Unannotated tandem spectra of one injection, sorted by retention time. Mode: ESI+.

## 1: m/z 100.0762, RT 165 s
strong (>30%): 100.0757

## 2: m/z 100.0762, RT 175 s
strong (>30%): 100.0769
medium (5-30%): 100.2721

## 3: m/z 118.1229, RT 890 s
strong (>30%): 117.0563

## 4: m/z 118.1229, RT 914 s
strong (>30%): 115.0537

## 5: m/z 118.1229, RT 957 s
strong (>30%): 110.6221

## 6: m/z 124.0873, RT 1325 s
strong (>30%): 107.0627
weak (<5%): 111.3478

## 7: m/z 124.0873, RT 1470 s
strong (>30%): 124.0866

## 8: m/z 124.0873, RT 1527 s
strong (>30%): 124.0868

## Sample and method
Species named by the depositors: Environmental
Mass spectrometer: Agilent 6545 LC/Q-TOF
Medium: GAM medium
Treatment: Betamethasone
Data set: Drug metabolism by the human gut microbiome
